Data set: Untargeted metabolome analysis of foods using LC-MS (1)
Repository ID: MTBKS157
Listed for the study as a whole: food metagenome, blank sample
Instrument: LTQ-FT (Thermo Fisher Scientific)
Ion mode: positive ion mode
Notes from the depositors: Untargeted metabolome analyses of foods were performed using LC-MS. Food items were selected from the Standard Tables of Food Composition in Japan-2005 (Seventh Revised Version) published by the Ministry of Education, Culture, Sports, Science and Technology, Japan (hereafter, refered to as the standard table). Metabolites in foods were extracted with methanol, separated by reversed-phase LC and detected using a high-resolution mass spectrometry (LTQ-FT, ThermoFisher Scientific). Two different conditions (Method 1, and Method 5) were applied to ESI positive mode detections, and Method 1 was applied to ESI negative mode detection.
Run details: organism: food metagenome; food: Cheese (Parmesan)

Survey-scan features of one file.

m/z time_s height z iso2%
995.126 2846 6.8e5 - -
987.700 2846 6.7e5 - -
939.730 2846 6.4e5 - -
552.414 2846 5.9e5 - -
1418.938 2846 3.7e5 - -
820.452 2846 3.3e5 - -
520.335 2846 2.9e5 - -
845.243 2847 1.3e6 2 -
985.867 2847 1.2e6 1 58
901.112 2847 1.1e6 - -
1076.492 2847 1.0e6 - -
1182.613 2847 1.0e6 2 -
1143.102 2847 1.0e6 2 -
1057.200 2847 9.4e5 - -
789.428 2847 8.0e5 - -
1142.850 2847 6.9e5 2 -
1182.446 2847 6.6e5 3 -
1240.693 2847 6.3e5 - -
964.983 2847 6.2e5 - -
789.562 2847 5.7e5 - -
1256.984 2847 4.9e5 - -
1256.703 2847 4.3e5 - -
880.089 2847 4.2e5 - -
1419.537 2847 3.9e5 - -
1207.848 2847 3.7e5 - -
1014.099 2847 3.3e5 - -
1185.441 2847 3.2e5 - -
450.503 2847 2.6e5 - -
1075.401 2849 1.4e6 1 49
789.161 2849 1.1e6 - -
1125.868 2849 1.0e6 - -
987.533 2849 7.8e5 3 -
845.170 2849 7.4e5 - -
690.534 2849 6.9e5 - -
1182.747 2849 6.8e5 - -
1085.730 2849 6.2e5 - -
1099.986 2849 6.1e5 - -
901.314 2849 5.7e5 - -
1257.128 2849 5.2e5 - -
1099.609 2849 4.5e5 2 -
1126.640 2849 4.4e5 - -
1257.270 2849 4.3e5 - -
977.542 2849 4.1e5 - -
789.628 2849 4.1e5 - -
914.480 2849 3.9e5 - -
868.584 2849 3.0e5 - -
481.776 2849 2.8e5 - -
1314.158 2850 1.4e6 - -
1478.299 2850 1.0e6 - -
1127.629 2850 9.4e5 - -
1240.549 2850 7.6e5 - -
789.027 2850 6.8e5 3 -
1085.605 2850 6.8e5 - -
1099.736 2850 6.3e5 - -
1075.309 2850 5.8e5 - -
1240.261 2850 4.4e5 - -
964.866 2850 4.4e5 3 -
789.494 2850 3.9e5 - -
819.949 2850 3.3e5 - -
910.955 2852 1.0e6 - -
845.316 2852 8.8e5 - -
1099.849 2852 8.5e5 - -
682.428 2852 7.6e5 2 -
1075.797 2852 7.5e5 - -
1315.582 2852 6.4e5 - -
1085.480 2852 6.4e5 2 -
1075.614 2852 6.1e5 - -
1076.070 2852 5.7e5 3 -
977.988 2852 5.1e5 - -
1183.092 2852 4.7e5 - -
846.029 2852 4.4e5 - -
868.784 2852 3.8e5 - -
751.768 2852 2.8e5 - -
1294.686 2852 2.7e5 - -
1240.406 2853 6.6e5 - -
965.095 2853 6.6e5 - -
868.682 2853 4.2e5 - -
914.882 2853 3.6e5 - -
1085.355 2855 7.8e5 - -
1256.844 2855 6.7e5 - -
1128.878 2855 6.5e5 - -
1256.555 2855 5.8e5 - -
1257.103 2855 3.3e5 - -
692.870 2856 1.4e6 2 -
1128.124 2856 7.5e5 2 -
859.506 2856 6.7e5 2 -
1114.339 2856 5.3e5 2 -
1100.235 2856 4.9e5 - -
1074.306 2856 3.4e5 - -
424.943 2856 3.4e5 - -
1064.266 2856 2.9e5 - -
1289.430 2858 1.4e6 - -
1289.575 2858 1.0e6 - -
1289.145 2858 5.3e5 - -
1002.776 2858 5.2e5 3 -
903.302 2858 3.5e5 - -
1128.250 2859 1.2e6 2 -
1003.002 2859 1.0e6 3 -
1289.290 2859 8.8e5 - -
1002.888 2859 7.1e5 3 -
1289.856 2859 6.7e5 - -
902.699 2859 5.8e5 2 -
1128.000 2859 4.8e5 - -
902.599 2859 4.3e5 2 -
1289.002 2859 3.9e5 - -
1289.715 2861 1.2e6 - -
1353.315 2861 1.1e6 - -
1052.800 2861 1.0e6 - -
902.902 2861 8.0e5 - -
947.621 2861 6.8e5 - -
903.000 2861 5.8e5 - -
1289.118 2861 5.3e5 - -
1482.427 2861 5.1e5 - -
911.491 2861 3.5e5 - -
1353.461 2862 9.9e5 - -
988.617 2862 9.6e5 - -
1482.176 2862 7.8e5 - -
1184.652 2862 7.5e5 - -
661.872 2862 6.9e5 2 -
1077.945 2862 6.2e5 - -
947.720 2862 6.0e5 - -
1290.001 2862 5.2e5 - -
912.723 2862 4.9e5 - -
1313.731 2862 3.4e5 - -
1184.023 2864 1.4e6 2 -
1353.028 2864 1.2e6 - -
1186.042 2864 8.8e5 - -
1185.940 2864 8.8e5 - -
1183.775 2864 8.3e5 2 -
1078.036 2864 8.3e5 - -
1482.052 2864 7.5e5 - -
895.332 2864 7.4e5 - -
988.700 2864 7.3e5 - -
999.875 2864 7.1e5 - -
947.518 2864 6.7e5 - -
1482.551 2864 6.4e5 - -
1185.638 2864 6.1e5 2 -
912.570 2864 6.0e5 - -
1186.341 2864 5.7e5 - -
1481.801 2864 5.3e5 2 -
1058.807 2864 5.2e5 - -
1052.355 2864 5.0e5 3 -
988.116 2864 4.6e5 3 -
735.409 2864 4.4e5 - -
593.817 2864 4.3e5 - -
1058.868 2864 4.2e5 - -
999.599 2864 4.2e5 3 -
1352.740 2864 3.6e5 - -
1199.779 2864 2.6e5 - -
969.777 2865 1.3e6 3 -
1353.171 2865 1.1e6 - -
1353.599 2865 1.1e6 - -
1078.309 2865 9.4e5 - -
1183.902 2865 9.4e5 2 -
1052.579 2865 8.8e5 - -
895.407 2865 7.5e5 - -
1058.482 2865 6.9e5 - -
912.415 2865 6.4e5 - -
999.819 2865 6.1e5 - -
1163.230 2865 5.9e5 - -
1318.033 2865 5.8e5 - -
1317.375 2865 5.7e5 - -
1353.748 2865 5.7e5 - -
947.302 2865 5.6e5 - -
1317.819 2865 5.5e5 - -
1187.633 2865 5.4e5 - -
1078.492 2865 5.3e5 - -
912.339 2865 5.0e5 - -
999.984 2865 4.2e5 - -
1317.261 2865 3.8e5 3 -
1482.675 2865 3.5e5 - -
1058.303 2867 1.4e6 - -
969.859 2867 1.1e6 - -
969.691 2867 1.1e6 3 -
1163.529 2867 1.1e6 2 -
1078.126 2867 1.1e6 - -
1058.392 2867 1.1e6 1 -
1454.159 2867 1.0e6 2 -
1057.755 2867 1.0e6 1 -
1454.786 2867 9.7e5 - -
1454.038 2867 8.5e5 2 -
1292.590 2867 8.5e5 3 -
988.200 2867 8.3e5 3 -
988.285 2867 8.1e5 - -
1078.218 2867 7.4e5 - -
1078.399 2867 6.5e5 - -
912.261 2867 5.6e5 - -
1453.911 2867 4.8e5 2 -
1077.852 2867 4.8e5 - -
1185.739 2867 4.7e5 - -
1000.041 2867 3.6e5 - -
1058.119 2868 1.3e6 - -
1454.285 2868 1.2e6 - -
1163.428 2868 1.1e6 2 -
1185.839 2868 8.7e5 - -
937.398 2868 7.8e5 - -
1164.231 2868 7.5e5 - -
1163.330 2868 6.8e5 2 -
1058.632 2868 6.8e5 - -
1164.128 2868 6.2e5 - -
